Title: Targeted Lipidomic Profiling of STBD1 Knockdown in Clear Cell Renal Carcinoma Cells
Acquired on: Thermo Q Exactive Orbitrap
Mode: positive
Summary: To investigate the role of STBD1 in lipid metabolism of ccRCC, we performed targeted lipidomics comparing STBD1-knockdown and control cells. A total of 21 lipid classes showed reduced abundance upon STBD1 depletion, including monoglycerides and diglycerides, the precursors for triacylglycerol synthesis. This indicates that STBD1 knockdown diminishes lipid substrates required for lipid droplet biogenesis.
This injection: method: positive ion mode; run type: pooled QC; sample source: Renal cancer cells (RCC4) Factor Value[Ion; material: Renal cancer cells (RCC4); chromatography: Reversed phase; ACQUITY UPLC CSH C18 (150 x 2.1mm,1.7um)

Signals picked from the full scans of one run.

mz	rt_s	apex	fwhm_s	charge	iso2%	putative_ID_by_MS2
856.583	554	1.3e6	9	1	-
860.616	556	1.0e6	11	1	-
750.543	557	1.1e7	8	1	-
772.527	557	1.6e6	11	1	-	C43H76NNaO7P+
730.539	557	1.2e6	8	1	-
731.606	559	3.8e6	8	1	10	C41H84N2O6P+
858.598	559	1.4e6	8	1	-
836.616	561	7.2e6	12	-	-
744.590	561	7.1e6	14	1	11
838.623	561	1.1e6	11	1	-
776.558	561	1.0e6	9	1	-
756.551	562	7.5e6	8	1	-
734.569	564	5.8e7	9	1	12
782.567	565	1.3e7	17	1	-
726.543	565	3.3e6	9	1	10
862.632	567	7.1e6	8	1	18	C50H88NO8P [M+H]+
1494.147	567	2.8e6	8	1	53
1542.146	567	2.3e6	9	1	45
760.585	568	5.9e8	11	1	12	C42H82NO8P [M+H]+
610.184	568	1.6e8	6	1	40
1520.163	568	2.9e7	6	1	44
790.559	568	1.4e7	11	1	64
752.558	568	4.0e6	9	1	13
700.528	568	2.0e6	9	1	-
355.069	568	1.1e6	6	-	-
1550.133	568	9.0e5	5	1	-
605.550	570	2.6e6	10	1	15	C39H73O4+
760.642	570	2.0e6	7	1	-
760.678	570	1.0e6	11	-	-
706.573	571	1.7e6	10	1	-
520.509	573	2.1e7	7	1	7	Cer 34:1;O2, C34H67NO3 [M+H-H2O]+
810.600	573	1.5e7	9	1	-	C46H84NO8P [M+H]+
538.520	573	1.2e7	6	1	-	Cer 34:1;O2, C34H67NO3 [M+H]+
1546.180	573	1.0e7	9	1	49
494.566	573	1.7e6	6	-	-
1568.161	573	1.7e6	9	1	75
786.542	573	1.4e6	9	-	-
786.601	574	2.5e8	9	1	14	C44H85NO8P+
836.616	574	8.0e6	9	1	16
1572.195	574	4.3e6	9	1	49
794.630	574	4.0e6	7	1	-
538.592	574	3.0e6	6	1	-
560.501	574	1.9e6	6	1	-
808.582	576	1.2e7	18	1	-
750.543	576	9.0e6	7	1	-
770.606	576	3.6e6	12	1	12
732.590	580	2.2e6	17	1	-	PC O-33:1, C41H82NO7P [M+H]+
612.592	580	1.3e6	8	1	-
750.587	582	2.2e6	6	1	-
710.593	582	9.3e5	8	1	-
726.543	583	2.3e6	9	1	15
728.604	583	1.6e6	8	1	-	HexCer 36:1;O2, C42H81NO8 [M+H]+
818.605	585	9.9e5	11	1	-
718.538	586	1.7e7	9	1	12	C39H77NO8P+
748.585	586	2.5e6	14	1	-	C41H82NO8P [M+H]+
733.622	586	1.8e6	11	1	12	SM 36:0;O2, C41H85N2O6P [M+H]+
740.520	586	1.4e6	8	1	-	C39H76NO8P [M+Na]+
577.518	586	1.0e6	9	1	-	C37H69O4+
812.616	588	1.1e7	12	1	15	PC 38:3, C46H86NO8P [M+H]+
1466.910	588	1.0e6	6	1	36
1488.893	588	9.5e5	8	1	37
663.454	590	6.5e7	8	1	10
764.574	590	4.5e7	8	1	15
750.559	590	2.3e7	8	1	20
768.554	590	1.8e7	8	1	13
708.514	590	6.8e6	8	1	12
685.435	590	4.1e6	8	1	10
722.528	590	3.7e6	8	1	12
736.543	590	3.4e6	8	1	30
707.491	590	3.3e6	8	-	-
1342.929	590	1.8e6	4	1	-
744.554	591	3.6e7	7	1	12
680.480	591	7.8e6	8	1	11
794.570	591	3.5e6	7	1	-
694.496	591	2.2e6	8	1	14
603.534	591	1.6e6	9	1	-	C39H71O4+
1512.098	591	9.5e5	6	1	39
766.536	593	2.7e6	9	1	-
400.397	593	1.1e6	11	2	-
562.455	594	9.3e5	8	2	-
820.621	597	2.4e6	14	1	-	PC O-40:6, C48H86NO7P [M+H]+
540.535	599	7.5e6	6	1	7
562.517	599	5.1e6	6	1	8
740.557	599	1.4e6	11	1	-
718.575	600	5.5e6	14	1	-	C40H80NO7P [M+H]+
785.772	600	1.0e6	9	1	18
568.567	602	1.8e7	6	1	8
798.541	602	1.4e6	7	1	12
744.590	603	1.0e7	12	1	-
776.559	603	8.8e6	7	1	-	C45H79NO7P+
796.583	603	2.9e6	14	1	-
766.573	603	2.1e6	12	1	-
834.599	603	1.7e6	12	1	-
774.601	605	1.5e7	12	1	11
732.746	605	5.4e6	9	1	15
838.633	605	1.5e6	17	1	16
800.617	608	6.7e6	12	1	14	C45H86NO8P [M+H]+
770.605	608	2.2e6	26	1	-
822.598	608	1.4e6	12	1	17	C45H86NNaO8P+
752.601	608	1.3e6	6	-	-
